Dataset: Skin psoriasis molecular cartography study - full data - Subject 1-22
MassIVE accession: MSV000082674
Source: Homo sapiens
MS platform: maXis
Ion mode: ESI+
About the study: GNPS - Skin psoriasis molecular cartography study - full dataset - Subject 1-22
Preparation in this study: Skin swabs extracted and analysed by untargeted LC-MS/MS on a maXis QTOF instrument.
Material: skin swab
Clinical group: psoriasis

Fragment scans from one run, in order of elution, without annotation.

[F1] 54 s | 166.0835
(103.056 4.7)
(120.083 100.0)
(121.087 7.0)
(149.065 5.0)

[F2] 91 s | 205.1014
(119.075 4.2)
(144.086 8.3)
(146.060 11.8)
(169.082 4.9)
(176.017 4.1)
(186.955 6.0)
(188.071 100.0)
(189.075 12.1)

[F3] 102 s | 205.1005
(146.063 6.6)
(188.071 100.0)
(189.073 11.3)

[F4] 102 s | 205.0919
(146.058 4.0)
(188.071 100.0)
(189.075 11.5)

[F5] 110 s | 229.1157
(116.073 34.6)
(132.106 11.5)
(181.946 13.4)
(183.112 100.0)
(193.164 23.7)
(213.185 9.7)

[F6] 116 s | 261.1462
(130.049 100.0)
(132.108 45.0)
(163.073 66.3)
(185.034 73.0)
(243.134 64.0)
(244.119 75.3)

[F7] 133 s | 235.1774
(86.096 15.1)
(87.100 4.6)
(133.098 3.9)
(197.019 5.3)
(208.139 4.0)
(209.003 2.4)
(211.967 2.8)
(235.181 100.0)

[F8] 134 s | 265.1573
(120.077 6.5)
(166.092 14.4)
(177.959 7.5)
(205.018 4.3)
(265.158 100.0)

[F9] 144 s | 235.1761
(86.097 100.0)
(87.096 41.9)
(125.030 17.2)
(212.963 16.3)

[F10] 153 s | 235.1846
(86.097 13.5)
(87.104 1.7)
(212.967 1.9)
(213.967 2.4)
(229.988 2.3)
(235.181 100.0)

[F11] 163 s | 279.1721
(86.099 51.0)
(123.040 6.3)
(133.973 7.1)
(149.028 12.4)
(159.010 7.8)
(166.099 11.9)
(167.092 11.7)
(224.880 10.8)
(233.072 10.8)
(233.131 6.3)
(247.998 4.8)
(256.986 8.9)
(261.174 7.6)
(279.173 100.0)

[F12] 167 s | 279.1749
(103.083 29.1)
(120.081 100.0)
(149.019 28.0)
(166.079 15.4)
(167.034 23.1)
(195.031 15.9)
(219.079 18.1)
(235.138 28.0)
(260.084 29.1)
(277.111 36.8)

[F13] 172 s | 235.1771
(86.099 100.0)
(87.096 28.9)
(143.104 8.1)
(150.939 24.4)
(176.976 29.3)
(178.054 15.0)
(193.091 23.6)

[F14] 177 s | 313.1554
(99.120 15.1)
(120.083 66.6)
(121.080 14.2)
(127.039 24.4)
(131.048 15.6)
(166.088 38.4)
(197.037 17.8)
(218.068 12.6)
(220.020 14.0)
(229.965 16.4)
(237.095 24.7)
(249.108 12.3)
(254.151 14.2)
(267.153 15.3)
(275.174 18.4)
(277.195 19.7)
(295.121 14.0)
(313.159 100.0)

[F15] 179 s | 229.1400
(156.991 11.1)
(169.975 6.3)
(181.923 4.9)
(211.992 5.9)
(222.942 5.5)
(223.018 7.2)
(229.140 100.0)

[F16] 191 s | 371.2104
(109.066 23.9)
(133.103 16.7)
(134.107 18.7)
(135.082 18.5)
(137.103 16.5)
(155.074 11.0)
(191.145 52.0)
(197.122 12.5)
(209.156 100.0)
(210.159 19.3)
(237.145 12.5)
(238.137 13.0)
(242.005 10.4)
(289.100 13.3)
(302.215 12.0)
(339.184 10.0)
(369.185 16.9)
(369.217 16.7)

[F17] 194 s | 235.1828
(162.011 13.6)
(164.113 13.4)
(173.055 8.3)
(210.966 6.6)
(217.071 5.2)
(217.106 10.3)
(235.179 100.0)

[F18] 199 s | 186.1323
(95.014 21.4)
(114.970 13.6)
(121.062 17.2)
(145.105 34.4)
(163.115 52.9)
(164.122 14.8)
(167.146 11.2)
(181.126 52.0)
(181.944 14.8)
(186.133 100.0)

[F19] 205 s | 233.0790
(86.095 8.6)
(189.021 2.3)
(210.965 3.3)
(233.079 100.0)

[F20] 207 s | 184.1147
(95.017 21.3)
(125.078 10.4)
(143.103 16.0)
(156.139 6.6)
(157.144 11.1)
(159.974 13.2)
(161.100 17.7)
(162.105 15.2)
(163.113 14.4)
(179.111 18.0)
(184.116 100.0)

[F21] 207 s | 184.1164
(77.008 11.7)
(115.067 6.9)
(123.117 8.1)
(143.999 6.8)
(155.071 9.5)
(156.132 4.2)
(159.975 12.3)
(161.101 11.8)
(162.105 5.8)
(163.117 4.3)
(165.091 5.7)
(167.111 5.7)
(180.110 6.4)
(181.127 5.2)
(184.116 100.0)

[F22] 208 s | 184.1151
(95.014 10.2)
(115.059 11.3)
(122.103 6.7)
(143.089 8.5)
(159.969 18.9)
(161.102 78.3)
(162.103 10.7)
(163.120 19.6)
(179.104 9.3)
(184.114 100.0)

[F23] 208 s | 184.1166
(95.017 14.3)
(101.017 12.2)
(109.101 14.8)
(132.982 16.7)
(156.140 17.4)
(159.973 7.9)
(161.098 64.0)
(163.109 9.1)
(167.106 8.4)
(179.113 26.5)
(180.115 18.1)
(184.115 100.0)

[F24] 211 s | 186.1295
(79.022 17.4)
(127.093 7.9)
(144.086 11.0)
(145.101 17.4)
(146.956 10.6)
(162.105 13.9)
(163.116 96.2)
(180.861 4.0)
(181.125 39.5)
(186.130 100.0)

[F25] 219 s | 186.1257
(107.053 23.2)
(121.071 9.2)
(127.090 9.1)
(128.092 6.9)
(145.102 12.1)
(146.107 15.6)
(163.115 100.0)
(164.114 6.6)
(167.997 9.7)
(181.127 28.7)
(181.954 9.1)

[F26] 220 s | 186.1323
(95.018 9.5)
(127.093 9.9)
(139.110 18.9)
(145.102 9.9)
(158.134 7.7)
(163.112 60.4)
(181.126 30.9)
(186.133 100.0)

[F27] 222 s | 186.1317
(79.023 9.6)
(98.989 11.3)
(107.053 8.0)
(127.097 9.7)
(145.109 6.7)
(145.929 4.5)
(146.106 6.1)
(157.174 9.7)
(161.966 4.2)
(163.093 5.1)
(163.115 100.0)
(163.941 5.7)
(164.117 13.3)
(170.125 5.7)
(181.127 42.4)
(182.132 5.0)
(186.132 66.3)

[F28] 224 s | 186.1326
(75.026 5.4)
(93.037 7.5)
(100.063 4.5)
(127.098 7.2)
(133.105 5.3)
(143.095 10.9)
(145.107 4.4)
(163.113 100.0)
(164.120 20.5)
(169.975 4.9)
(181.124 24.7)
(186.129 79.0)

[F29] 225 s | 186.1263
(89.040 8.8)
(102.033 6.5)
(127.093 22.0)
(128.096 5.4)
(139.070 5.7)
(145.105 19.2)
(163.116 100.0)
(164.119 33.1)
(169.122 4.2)
(177.012 4.6)
(181.126 46.7)
(182.125 13.0)
(186.130 83.3)

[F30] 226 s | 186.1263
(99.065 10.6)
(127.097 13.0)
(145.106 24.5)
(159.104 9.6)
(163.115 71.6)
(166.981 7.0)
(169.976 9.3)
(181.127 31.0)
(186.129 100.0)
